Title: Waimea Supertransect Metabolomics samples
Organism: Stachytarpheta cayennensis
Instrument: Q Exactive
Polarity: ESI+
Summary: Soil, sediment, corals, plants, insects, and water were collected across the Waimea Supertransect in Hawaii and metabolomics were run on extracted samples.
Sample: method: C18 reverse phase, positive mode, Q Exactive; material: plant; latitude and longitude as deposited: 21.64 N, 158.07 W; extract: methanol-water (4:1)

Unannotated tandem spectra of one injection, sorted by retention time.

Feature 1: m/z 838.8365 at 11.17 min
strong (>30%): 158.964 226.952
medium (5-30%): 90.977 362.927 430.913
weak (<5%): 116.048 294.937 444.837 498.895 521.304

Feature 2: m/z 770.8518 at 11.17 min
strong (>30%): 90.977 158.964 226.952
medium (5-30%): 362.927 430.915
weak (<5%): 149.180 178.833 217.941 294.940 322.721 347.922 349.376 550.620

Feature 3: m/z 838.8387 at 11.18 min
strong (>30%): 158.964 226.952
medium (5-30%): 90.977 362.927 430.913
weak (<5%): 86.025 91.947 96.039 99.896 265.244 271.015 294.940

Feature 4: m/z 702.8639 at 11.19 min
strong (>30%): 90.977 158.964 226.952
medium (5-30%): 294.939 362.926 430.913
weak (<5%): 362.884

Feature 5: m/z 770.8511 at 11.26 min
strong (>30%): 90.977 158.964 226.951
medium (5-30%): 362.927 430.914
weak (<5%): 141.889 294.939 326.786 608.436 724.079

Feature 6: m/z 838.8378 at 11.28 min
strong (>30%): 158.964 226.952
medium (5-30%): 90.977 294.940 362.926 430.914
weak (<5%): 241.065 539.253 572.667 654.129 780.091

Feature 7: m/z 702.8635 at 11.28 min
strong (>30%): 90.977 158.964 226.952
medium (5-30%): 362.926
weak (<5%): 294.938 430.914

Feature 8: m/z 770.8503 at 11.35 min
strong (>30%): 90.977 158.964 226.952
medium (5-30%): 362.927 430.913
weak (<5%): 294.939 381.471

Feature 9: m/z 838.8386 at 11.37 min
strong (>30%): 158.964 226.952
medium (5-30%): 90.977 362.926 430.914
weak (<5%): 294.939 498.901 531.801

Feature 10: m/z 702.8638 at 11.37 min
strong (>30%): 90.977 158.964 226.952
medium (5-30%): 362.926
weak (<5%): 294.939 430.914

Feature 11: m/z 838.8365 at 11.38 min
strong (>30%): 158.964 226.951
medium (5-30%): 90.977 362.926 430.914
weak (<5%): 294.939 298.817 424.455 498.902 796.333

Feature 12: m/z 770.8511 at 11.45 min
strong (>30%): 90.977 158.964 226.952
medium (5-30%): 362.926 430.914
weak (<5%): 294.939

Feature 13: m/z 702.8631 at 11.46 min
strong (>30%): 90.977 158.964 226.952
medium (5-30%): 362.927
weak (<5%): 294.939 430.915

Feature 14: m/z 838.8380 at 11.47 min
strong (>30%): 158.964 226.952
medium (5-30%): 90.977 362.926 430.914
weak (<5%): 294.940 362.967 498.900

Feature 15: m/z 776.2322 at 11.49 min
strong (>30%): 91.058 285.009 299.062 355.070 359.029
medium (5-30%): 149.046 167.056 223.064 225.043 268.979 281.052 283.030 297.082 303.019 341.018 371.101 373.080 415.040 429.090 445.120
weak (<5%): 147.865 183.119 213.903

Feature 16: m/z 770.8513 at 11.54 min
strong (>30%): 90.977 158.964 226.952
medium (5-30%): 362.926 430.915
weak (<5%): 294.940

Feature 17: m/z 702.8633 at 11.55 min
strong (>30%): 90.977 158.964 226.952
medium (5-30%): 362.926 430.915
weak (<5%): 294.939

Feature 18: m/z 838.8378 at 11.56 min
strong (>30%): 90.977 158.964 226.952
medium (5-30%): 294.940 362.926 430.914
weak (<5%): 430.966 498.902 710.618

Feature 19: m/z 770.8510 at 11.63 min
strong (>30%): 90.977 158.964 226.952
medium (5-30%): 362.926 430.914
weak (<5%): 294.938

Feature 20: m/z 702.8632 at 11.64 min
strong (>30%): 90.977 158.964 226.952
medium (5-30%): 362.926 430.915
weak (<5%): 294.939

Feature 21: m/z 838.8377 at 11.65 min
strong (>30%): 90.977 158.964 226.952
medium (5-30%): 362.927 430.914
weak (<5%): 294.939

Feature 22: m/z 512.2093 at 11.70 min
strong (>30%): 432.253
medium (5-30%): 137.060 256.262 268.206 283.263 296.201 404.257 512.210
weak (<5%): 91.055 119.050 145.089 173.084 208.835 267.126 295.120 334.179 362.176 497.980

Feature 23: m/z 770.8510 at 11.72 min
strong (>30%): 90.977 158.964 226.952
medium (5-30%): 362.926 430.914
weak (<5%): 294.937

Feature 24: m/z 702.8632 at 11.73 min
strong (>30%): 90.977 158.964 226.952
medium (5-30%): 362.926
weak (<5%): 294.939 430.914

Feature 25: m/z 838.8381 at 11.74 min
strong (>30%): 90.977 158.964 226.951
medium (5-30%): 362.926 430.914
weak (<5%): 294.938 498.899

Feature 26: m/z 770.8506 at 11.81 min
strong (>30%): 90.977 158.964 226.951
medium (5-30%): 362.926 430.914
weak (<5%): 294.939

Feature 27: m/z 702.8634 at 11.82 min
strong (>30%): 90.977 158.964 226.951
medium (5-30%): 362.926
weak (<5%): 294.939 430.913

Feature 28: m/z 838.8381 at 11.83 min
strong (>30%): 90.977 158.964 226.951
medium (5-30%): 362.926 430.914
weak (<5%): 294.939 498.903 750.781

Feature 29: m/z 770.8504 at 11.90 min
strong (>30%): 90.977 158.964 226.952
medium (5-30%): 362.926 430.913
weak (<5%): 294.940

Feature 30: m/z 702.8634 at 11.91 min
strong (>30%): 90.977 158.964 226.952
medium (5-30%): 362.926
weak (<5%): 294.939 430.913

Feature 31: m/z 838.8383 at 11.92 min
strong (>30%): 90.977 158.964 226.952
medium (5-30%): 362.926 430.914
weak (<5%): 294.939 498.896

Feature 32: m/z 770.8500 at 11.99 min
strong (>30%): 90.977 158.964 226.952
medium (5-30%): 362.926 430.914
weak (<5%): 294.938

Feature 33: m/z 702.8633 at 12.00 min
strong (>30%): 90.977 158.964 226.951
medium (5-30%): 362.926
weak (<5%): 294.938 430.914

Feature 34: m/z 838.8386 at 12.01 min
strong (>30%): 90.977 158.964 226.951
medium (5-30%): 362.926 430.914
weak (<5%): 294.938 498.900

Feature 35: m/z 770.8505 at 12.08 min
strong (>30%): 90.977 158.964 226.951
medium (5-30%): 362.926 430.913
weak (<5%): 294.940

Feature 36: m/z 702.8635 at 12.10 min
strong (>30%): 90.977 158.964 226.951
medium (5-30%): 362.926
weak (<5%): 294.938 430.914

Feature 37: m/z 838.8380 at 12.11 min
strong (>30%): 90.977 158.964 226.951
medium (5-30%): 362.926 430.914
weak (<5%): 294.940 498.896

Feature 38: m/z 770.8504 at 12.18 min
strong (>30%): 90.977 158.964 226.952
medium (5-30%): 362.926 430.913
weak (<5%): 294.938

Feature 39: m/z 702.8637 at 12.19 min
strong (>30%): 90.977 158.964 226.952
medium (5-30%): 362.926 430.915
weak (<5%): 294.939

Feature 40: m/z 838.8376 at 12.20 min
strong (>30%): 90.977 158.964 226.952
medium (5-30%): 362.926 430.914
weak (<5%): 294.939 430.972
